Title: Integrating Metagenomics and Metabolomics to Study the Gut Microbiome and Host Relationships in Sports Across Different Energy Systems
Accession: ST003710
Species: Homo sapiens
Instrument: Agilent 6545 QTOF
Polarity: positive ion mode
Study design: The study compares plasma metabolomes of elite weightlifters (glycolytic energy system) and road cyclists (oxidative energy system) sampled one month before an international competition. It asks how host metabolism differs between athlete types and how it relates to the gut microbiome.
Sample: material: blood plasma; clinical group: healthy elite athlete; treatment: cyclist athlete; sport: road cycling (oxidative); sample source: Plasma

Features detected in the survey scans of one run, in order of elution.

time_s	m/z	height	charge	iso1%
689	659.245	1.9e3	-	-
689	612.323	1.4e3	-	-
690	149.023	3.7e3	-	-
690	222.113	1.7e3	-	-
690	474.358	1.7e3	-	-
690	339.346	1.4e3	-	-
690	96.937	1.3e3	-	-
691	239.164	4.5e3	-	-
691	179.144	4.0e3	-	-
691	209.154	2.7e3	-	-
691	605.308	1.7e3	1	45
691	123.080	1.6e3	-	-
691	212.237	1.4e3	-	-
692	75.946	5.8e3	-	-
692	119.086	2.2e3	-	-
693	117.935	1.5e3	-	-
693	315.195	1.3e3	-	-
694	211.134	3.9e3	-	-
694	89.940	1.6e3	-	-
694	267.195	1.4e3	-	-
695	476.275	5.5e3	1	21
695	436.283	4.8e3	-	-
695	338.342	4.7e3	-	-
695	282.280	2.6e3	-	-
695	135.117	1.4e3	-	-
696	191.086	3.5e3	-	-
696	77.941	2.7e3	-	-
696	93.956	1.5e3	-	-
697	504.308	8.7e3	1	29
697	528.310	3.0e3	-	-
697	444.369	1.7e3	-	-
697	504.347	1.3e3	-	-
698	249.185	8.9e3	-	-
698	1080.563	8.0e3	1	65
698	193.122	1.6e3	-	-
698	84.937	1.4e3	-	-
699	459.249	6.7e3	-	-
699	567.262	3.6e3	-	-
699	580.292	2.9e3	-	-
699	600.263	2.1e3	-	-
699	403.361	1.7e3	-	-
699	283.264	1.5e3	-	-
699	366.662	1.5e3	-	-
699	783.457	1.4e3	-	-
700	599.440	9.3e3	1	31
700	515.314	8.8e3	2	66
700	762.978	7.4e3	2	81
700	507.325	6.7e3	2	69
700	1010.646	5.4e3	2	133
700	166.063	4.5e3	-	-
700	1091.597	4.4e3	1	56
700	1017.131	2.3e3	-	-
700	267.647	2.3e3	-	-
700	240.100	2.1e3	-	-
700	280.080	1.4e3	-	-
700	771.517	1.3e3	-	-
701	756.487	8.9e3	2	46
701	754.990	5.9e3	2	104
701	508.324	4.7e3	2	58
701	1065.688	4.6e3	1	56
701	314.029	3.9e3	-	-
701	552.260	3.8e3	1	36
701	450.359	3.7e3	-	-
701	1043.136	3.4e3	2	156
701	1045.141	3.2e3	1	33
701	591.263	2.8e3	1	56
701	312.029	2.5e3	-	-
701	1046.636	2.0e3	-	-
701	352.187	1.9e3	-	-
701	756.037	1.8e3	-	-
701	148.533	1.7e3	-	-
701	770.510	1.5e3	-	-
702	1063.669	3.6e3	1	69
702	613.419	3.5e3	1	42
702	1014.154	3.4e3	-	-
702	1029.118	2.6e3	1	68
702	1027.665	2.3e3	2	128
702	1005.660	2.1e3	-	-
702	1042.589	1.9e3	-	-
702	460.252	1.9e3	-	-
702	796.974	1.7e3	2	93
702	256.003	1.6e3	-	-
702	795.470	1.3e3	2	114
703	538.309	9.1e3	1	24
703	1080.563	8.2e3	1	65
703	841.342	5.1e3	1	35
703	1074.595	5.1e3	1	69
703	568.338	4.3e3	1	30
703	598.266	3.7e3	1	37
703	1036.644	3.3e3	-	-
703	566.308	2.2e3	-	-
703	781.453	2.2e3	-	-
703	565.319	1.7e3	-	-
703	975.643	1.6e3	-	-
703	1085.567	1.5e3	-	-
703	551.263	1.4e3	-	-
703	475.221	1.4e3	-	-
704	402.356	8.9e3	-	-
704	1017.688	7.8e3	-	-
704	480.309	6.3e3	-	-
704	341.270	4.9e3	-	-
704	339.290	4.6e3	-	-
704	786.652	2.3e3	-	-
704	533.785	2.0e3	-	-
704	688.329	1.9e3	-	-
704	861.428	1.6e3	-	-
704	830.497	1.6e3	-	-
704	578.257	1.5e3	-	-
704	588.233	1.5e3	-	-
704	863.322	1.3e3	-	-
705	585.229	5.6e3	1	31
705	634.293	4.7e3	1	21
705	618.247	3.6e3	1	49
705	653.216	2.5e3	-	-
705	579.262	2.3e3	-	-
705	663.245	2.2e3	1	54
705	606.299	2.2e3	-	-
705	805.319	1.9e3	-	-
705	616.287	1.7e3	-	-
705	655.212	1.4e3	-	-
706	424.344	6.2e3	1	25
706	540.367	2.5e3	-	-
706	643.187	2.1e3	-	-
706	748.543	1.6e3	-	-
706	346.010	1.3e3	-	-
706	286.311	1.3e3	-	-
707	474.357	2.1e3	-	-
707	128.951	1.4e3	-	-
708	504.345	4.1e3	-	-
708	564.322	3.6e3	-	-
708	1044.707	3.4e3	-	-
708	78.997	3.1e3	-	-
708	624.278	2.2e3	1	36
708	704.517	2.1e3	1	47
708	660.307	1.9e3	-	-
708	534.353	1.8e3	-	-
708	660.490	1.7e3	-	-
708	1041.649	1.5e3	-	-
708	867.355	1.5e3	-	-
708	550.292	1.5e3	-	-
708	212.238	1.3e3	-	-
709	621.274	6.3e3	1	40
709	240.269	4.1e3	-	-
709	611.246	3.1e3	1	48
709	644.263	2.9e3	1	48
709	605.277	2.1e3	-	-
709	632.311	1.6e3	-	-
709	679.229	1.5e3	-	-
709	279.093	1.3e3	-	-
710	616.463	2.4e3	1	45
710	221.118	1.8e3	-	-
711	572.437	3.9e3	1	38
711	316.285	2.3e3	-	-
711	88.932	2.1e3	-	-
712	135.044	9.2e3	1	8
712	592.338	8.4e3	1	29
712	161.096	5.0e3	-	-
712	528.411	2.8e3	1	27
712	612.321	1.6e3	-	-
712	105.935	1.5e3	-	-
712	669.273	1.3e3	-	-
713	333.148	2.1e3	1	24
713	133.101	1.5e3	-	-
714	335.280	2.7e3	-	-
714	484.385	2.4e3	1	36
714	396.332	1.6e3	-	-
714	379.305	1.6e3	-	-
715	372.348	6.6e3	1	29
715	440.359	2.4e3	-	-
716	581.309	4.3e3	1	25
716	279.232	1.9e3	-	-
716	119.087	1.7e3	-	-
716	431.317	1.4e3	-	-
717	540.367	8.6e3	1	35
717	429.376	2.1e3	-	-
717	440.314	1.6e3	-	-
717	556.406	1.3e3	-	-
718	219.175	3.4e3	-	-
718	447.348	2.6e3	-	-
718	530.324	1.8e3	-	-
719	502.291	3.2e3	-	-
719	462.298	2.0e3	-	-
719	207.175	1.7e3	-	-
719	308.296	1.5e3	-	-
719	447.346	2.1e3	-	-
719	121.040	1.6e3	-	-
719	547.161	1.5e3	-	-
719	796.529	1.4e3	-	-
719	227.201	1.4e3	-	-
720	367.285	4.5e3	-	-
720	660.306	3.5e3	-	-
720	679.232	2.4e3	-	-
720	632.313	2.0e3	-	-
720	660.239	1.4e3	-	-
721	572.372	8.9e3	1	39
721	611.245	4.8e3	1	38
721	644.263	3.4e3	-	-
721	689.260	2.7e3	-	-
721	627.261	2.3e3	-	-
721	614.250	1.7e3	-	-
721	545.830	1.5e3	-	-
721	644.458	1.4e3	-	-
721	121.101	1.3e3	-	-
722	541.328	5.1e3	2	54
722	1027.671	3.0e3	1	61
722	552.318	2.3e3	-	-
722	1056.621	2.1e3	-	-
722	947.707	1.8e3	-	-
722	581.275	1.6e3	-	-
722	889.339	1.5e3	-	-
722	604.270	1.5e3	-	-
723	550.316	8.1e3	2	58
723	564.324	7.4e3	1	30
723	1071.665	7.3e3	2	72
723	1081.658	6.9e3	1	53
723	548.812	6.7e3	2	103
723	809.488	6.6e3	2	106
723	125.000	6.6e3	-	-
723	578.276	6.5e3	1	55
723	794.013	5.9e3	2	63
723	485.265	5.6e3	1	33
723	1087.668	5.0e3	1	79
723	867.358	5.0e3	1	43
723	533.340	4.5e3	2	60
723	1017.690	4.4e3	1	62
723	576.276	3.9e3	1	38
723	639.435	3.9e3	-	-
723	617.278	3.7e3	1	39
723	258.110	3.7e3	-	-
723	606.309	3.5e3	1	20
723	624.281	3.4e3	-	-
723	534.339	3.0e3	-	-
723	1034.689	3.0e3	2	114
723	805.008	2.9e3	2	94
723	590.331	2.8e3	1	40
723	1026.693	2.5e3	-	-
723	820.976	2.3e3	-	-
723	559.803	2.3e3	-	-
723	821.982	2.2e3	-	-
723	593.278	1.9e3	-	-
723	1094.616	1.6e3	-	-
723	840.966	1.5e3	-	-
723	646.264	1.5e3	-	-
723	714.344	1.4e3	-	-
723	626.278	1.3e3	-	-
723	505.388	1.3e3	-	-
724	596.372	2.2e3	-	-
724	831.334	1.6e3	-	-
724	690.262	1.3e3	-	-
724	501.238	1.3e3	-	-
724	369.351	1.3e3	-	-
725	518.302	2.9e3	-	-
725	605.278	2.4e3	1	56
725	645.267	2.0e3	-	-
725	428.374	1.8e3	-	-
725	298.367	1.7e3	-	-
725	240.099	1.7e3	-	-
725	642.301	1.5e3	-	-
725	808.631	1.3e3	-	-
726	277.180	3.9e3	-	-
726	476.374	3.5e3	-	-
726	123.117	1.5e3	-	-
726	822.542	1.3e3	-	-
727	414.358	2.9e3	-	-
727	271.264	2.2e3	-	-
727	121.028	1.6e3	-	-
728	141.114	1.6e3	-	-
728	327.160	1.5e3	-	-
730	530.325	5.8e3	1	39
730	119.086	2.3e3	-	-
730	325.144	1.8e3	-	-
730	392.314	1.4e3	-	-
730	235.206	1.3e3	-	-
731	299.162	6.6e3	1	12
731	163.076	5.2e3	-	-
731	105.034	4.9e3	-	-
731	421.233	4.4e3	1	29
731	365.137	3.7e3	-	-
731	253.195	3.5e3	-	-
731	398.363	2.4e3	-	-
731	159.117	1.7e3	-	-
731	84.946	1.3e3	-	-
732	548.372	9.9e3	1	33
733	354.338	1.5e3	-	-
734	594.355	3.6e3	-	-
734	416.376	2.2e3	-	-
734	511.402	1.6e3	-	-
735	532.338	7.4e3	-	-
735	225.185	1.6e3	-	-
735	548.310	1.5e3	-	-
737	302.019	3.2e3	-	-
737	359.373	1.8e3	-	-
738	358.369	3.8e3	-	-
738	414.358	3.4e3	-	-
738	385.379	1.6e3	-	-
738	458.348	1.6e3	-	-
739	309.327	6.7e3	-	-
740	395.277	2.1e3	-	-
740	468.310	2.0e3	-	-
740	566.400	1.5e3	2	60
740	219.175	1.3e3	-	-
741	323.164	3.0e3	-	-
741	505.353	2.1e3	-	-
741	249.185	1.6e3	-	-
741	398.363	1.5e3	-	-
741	117.935	1.4e3	-	-
742	101.060	8.2e3	-	-
742	281.173	6.4e3	-	-
742	111.044	5.5e3	-	-
742	83.049	3.6e3	-	-
742	369.385	3.6e3	1	41
742	544.387	3.6e3	2	62
742	129.055	2.2e3	-	-
742	440.410	1.9e3	-	-
742	55.054	1.7e3	-	-
742	505.351	1.5e3	-	-
743	464.315	6.1e3	1	24
744	522.877	2.6e3	-	-
744	513.860	1.7e3	2	63
744	787.660	1.6e3	-	-
745	530.358	5.2e3	1	21
745	759.628	3.0e3	-	-
745	360.364	2.5e3	-	-
745	548.314	2.4e3	-	-
745	122.054	1.6e3	-	-
745	465.172	1.4e3	-	-
746	104.107	7.7e3	-	-
746	492.348	2.4e3	-	-
746	491.849	2.2e3	-	-
746	632.263	2.0e3	-	-
746	609.275	1.5e3	-	-
746	746.605	1.3e3	-	-
746	552.329	1.3e3	-	-
747	223.064	7.9e3	-	-
747	500.362	4.1e3	2	60
747	105.033	2.3e3	-	-
748	506.361	9.4e3	1	32
748	570.354	4.4e3	1	27
748	259.112	2.9e3	-	-
748	273.221	2.3e3	-	-
748	585.374	1.5e3	-	-
748	938.662	1.4e3	-	-
749	478.348	5.4e3	2	47
749	469.834	2.6e3	2	57
749	255.211	2.0e3	-	-
749	894.636	1.6e3	1	72
750	456.335	5.0e3	2	33
750	447.822	4.7e3	-	-
750	780.590	1.5e3	-	-
750	311.201	1.4e3	-	-
751	273.185	4.5e3	-	-
751	324.364	3.7e3	-	-
751	548.334	2.6e3	-	-
751	263.237	1.5e3	-	-
752	425.809	3.4e3	2	38
752	850.611	3.2e3	1	52
752	434.321	2.2e3	2	57
752	227.040	1.6e3	-	-
752	417.298	1.4e3	-	-
753	225.043	9.9e3	-	-
753	355.070	8.8e3	-	-
753	371.102	7.3e3	1	38
753	149.045	6.6e3	-	-
753	297.082	5.6e3	1	33
753	207.032	5.5e3	-	-
753	411.094	3.9e3	-	-
753	356.072	3.5e3	-	-
753	209.012	3.3e3	-	-
753	319.285	3.2e3	1	22
753	279.232	3.2e3	-	-
753	459.179	2.5e3	-	-
753	403.796	1.7e3	-	-
754	282.052	4.1e3	-	-
754	443.205	2.8e3	-	-
754	421.224	2.7e3	-	-
754	341.266	2.4e3	-	-
754	283.050	2.2e3	-	-
754	807.623	1.3e3	-	-
755	102.947	1.4e3	-	-
756	763.562	7.5e3	1	32
756	399.178	2.0e3	-	-
756	599.284	1.7e3	-	-
757	111.008	9.8e3	-	-
757	259.155	8.9e3	1	15
757	93.034	8.0e3	-	-
757	590.384	7.5e3	1	31
757	121.039	6.8e3	-	-
757	360.364	6.2e3	1	25
757	139.003	5.7e3	-	-
757	68.998	3.5e3	-	-
757	772.620	3.2e3	-	-
757	687.545	2.8e3	-	-
757	715.576	2.4e3	-	-
757	157.014	2.4e3	-	-
757	150.049	2.2e3	-	-
757	508.401	1.8e3	-	-
757	594.377	1.6e3	-	-
757	346.009	1.6e3	-	-
757	426.357	1.5e3	-	-
757	754.540	1.3e3	-	-
